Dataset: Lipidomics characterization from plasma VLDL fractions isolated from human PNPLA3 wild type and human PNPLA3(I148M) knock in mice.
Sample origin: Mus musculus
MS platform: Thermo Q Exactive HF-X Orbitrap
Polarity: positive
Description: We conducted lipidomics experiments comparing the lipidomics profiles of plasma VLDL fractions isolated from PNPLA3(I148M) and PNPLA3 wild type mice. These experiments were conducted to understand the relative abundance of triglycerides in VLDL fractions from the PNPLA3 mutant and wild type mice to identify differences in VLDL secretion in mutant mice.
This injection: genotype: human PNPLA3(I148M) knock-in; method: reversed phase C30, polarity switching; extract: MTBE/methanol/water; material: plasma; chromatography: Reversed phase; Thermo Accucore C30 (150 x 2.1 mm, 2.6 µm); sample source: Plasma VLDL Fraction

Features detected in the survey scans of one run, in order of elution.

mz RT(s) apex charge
409.3718 944 1.1e5 -
296.1709 944 1.1e5 -
305.1572 944 1.0e5 -
307.1879 944 9.9e4 -
201.1234 944 9.3e4 -
381.1495 944 9.3e4 -
235.1915 945 1.0e5 -
339.0515 946 1.3e5 -
311.1446 946 1.2e5 -
353.2297 947 1.1e5 -
641.5984 948 3.5e5 1
643.6110 948 1.7e5 -
331.2089 948 1.5e5 -
246.2427 948 1.3e5 -
215.1755 948 1.2e5 -
293.1969 948 1.0e5 -
211.1440 948 9.0e4 -
621.6297 949 1.9e5 -
249.1463 949 1.0e5 -
550.5393 950 1.5e5 -
356.2853 951 1.4e5 -
241.0696 951 1.3e5 -
585.4774 951 1.3e5 -
264.1811 951 1.2e5 -
381.1495 951 1.1e5 -
378.3213 951 1.2e5 -
632.5828 952 1.4e5 -
665.5976 952 1.3e5 -
268.1021 952 1.1e5 -
279.1576 952 1.1e5 -
788.6164 953 2.2e5 1
476.3068 953 1.1e5 -
390.2980 954 1.1e5 -
549.5362 955 3.2e5 -
346.3332 955 3.1e5 -
420.3319 955 1.9e5 -
228.1456 955 1.3e5 -
335.2190 955 1.3e5 -
546.2856 955 1.3e5 -
714.6593 955 1.3e5 -
302.2337 955 1.3e5 -
294.2278 955 1.1e5 -
299.2582 956 2.4e5 -
747.5235 956 1.5e5 -
414.2697 956 1.4e5 -
726.6106 956 1.4e5 -
372.2801 956 1.2e5 -
409.1984 956 1.2e5 -
309.1670 956 1.1e5 -
604.5798 956 1.1e5 -
723.5177 956 1.0e5 -
1042.9277 956 9.5e4 -
570.5476 957 2.5e5 -
748.5220 957 1.3e5 -
337.1981 957 1.1e5 -
321.2642 957 1.1e5 -
1008.8674 957 1.0e5 -
409.2551 957 9.3e4 -
987.8941 958 1.4e5 -
759.6730 958 1.2e5 -
249.1557 958 1.1e5 -
1072.9434 958 1.1e5 -
323.1825 958 1.6e5 -
429.3189 958 1.5e5 -
770.6905 958 1.4e5 -
689.6441 958 1.2e5 -
216.1595 958 1.1e5 -
268.1021 959 1.3e5 -
233.1535 959 1.2e5 -
313.1619 960 1.5e5 -
225.1959 960 1.3e5 -
338.2174 960 1.2e5 -
503.4938 960 1.1e5 -
751.6327 960 1.1e5 -
256.1906 960 1.1e5 -
261.2424 960 9.5e4 -
295.2491 961 1.4e5 -
217.1196 961 1.4e5 -
413.3238 961 1.3e5 -
243.0194 961 1.2e5 -
408.3322 962 1.6e5 -
207.1492 962 1.5e5 -
256.0869 962 1.4e5 -
488.5042 962 1.2e5 -
325.1982 963 1.9e5 -
227.2117 963 1.2e5 -
499.4041 963 1.0e5 -
578.6604 964 1.5e5 -
339.0515 964 1.1e5 -
321.2037 964 1.0e5 -
255.2178 965 2.1e5 -
364.3055 965 1.3e5 -
277.2020 965 1.2e5 -
313.9962 965 1.1e5 -
430.3642 965 1.1e5 -
311.1443 965 1.0e5 -
476.3069 966 9.6e4 -
368.3159 966 1.1e5 -
226.1379 966 9.1e4 -
392.2879 967 1.4e5 -
222.1713 967 1.1e5 -
719.6501 968 1.8e5 -
218.1080 968 1.3e5 -
240.1706 968 1.3e5 -
224.8940 968 1.2e5 -
645.4985 968 1.1e5 -
313.2349 968 9.7e4 -
282.1175 968 9.7e4 -
535.5024 969 1.9e5 -
337.1379 969 1.2e5 -
770.6894 969 9.3e4 -
885.2682 970 3.1e5 1
272.1855 970 1.1e5 -
235.1183 970 1.0e5 -
341.1117 970 9.1e4 -
903.2793 971 2.0e5 1
453.3981 971 1.6e5 -
229.1046 971 1.6e5 -
266.1475 971 1.4e5 -
258.1561 971 1.4e5 -
405.1255 971 1.3e5 -
286.2375 971 1.0e5 -
413.3238 971 9.6e4 -
220.9346 972 1.4e5 -
238.1660 972 9.8e4 -
243.0193 972 9.7e4 -
242.1612 972 9.1e4 -
409.3717 973 9.4e4 -
201.1234 973 1.0e5 -
294.2277 974 1.0e5 -
409.1983 974 9.9e4 -
585.4773 975 1.3e5 -
354.2850 975 1.2e5 -
270.1559 975 1.1e5 -
277.2018 975 1.1e5 -
432.2383 975 9.2e4 -
210.0852 976 1.2e5 -
278.1600 976 1.1e5 -
353.2296 976 1.0e5 -
381.3405 977 1.4e5 -
279.1574 977 1.1e5 -
282.1175 977 1.1e5 -
246.1203 977 1.1e5 -
726.6116 978 9.1e4 -
210.0985 979 1.1e5 -
281.1597 979 9.4e4 -
249.1461 980 1.2e5 -
356.9094 980 1.0e5 -
225.1605 980 9.3e4 -
214.0499 981 1.9e5 -
254.1691 981 1.3e5 -
272.9697 981 1.0e5 -
534.5442 981 9.9e4 -
372.2802 981 1.2e5 -
249.1557 981 1.1e5 -
343.2457 981 1.0e5 -
341.2298 981 1.0e5 -
233.1536 982 1.3e5 -
256.0868 982 1.1e5 -
245.1608 982 1.1e5 -
321.1666 982 9.1e4 -
261.0658 983 3.9e5 -
717.5637 983 3.1e5 1
550.5394 983 1.2e5 -
689.6442 983 1.1e5 -
311.1445 983 1.1e5 -
323.1454 984 1.5e5 -
321.2642 984 1.3e5 -
261.2423 984 1.2e5 -
302.2336 984 1.2e5 -
263.1494 984 1.1e5 -
230.1751 984 1.1e5 -
748.5211 984 9.8e4 -
487.3608 984 9.2e4 -
240.1899 985 1.2e5 -
726.6112 985 1.0e5 -
335.2553 985 1.0e5 -
409.2549 985 9.7e4 -
271.1765 986 1.2e5 -
302.3053 986 1.1e5 -
267.1439 987 9.5e4 -
593.5119 988 1.7e5 -
606.5098 988 1.6e5 -
405.1257 988 1.2e5 -
213.0046 988 1.2e5 -
243.0194 988 1.1e5 -
723.5160 988 1.1e5 -
588.5563 988 2.9e5 -
369.3508 988 1.8e5 -
340.3322 988 1.3e5 -
286.2375 988 1.0e5 -
356.9093 988 9.0e4 -
703.5402 989 1.4e5 -
224.8927 989 1.1e5 -
212.1758 989 9.5e4 -
506.4725 990 3.1e5 1
506.5129 990 1.6e5 -
228.1168 990 1.2e5 -
242.0347 990 1.1e5 -
373.1832 990 1.1e5 -
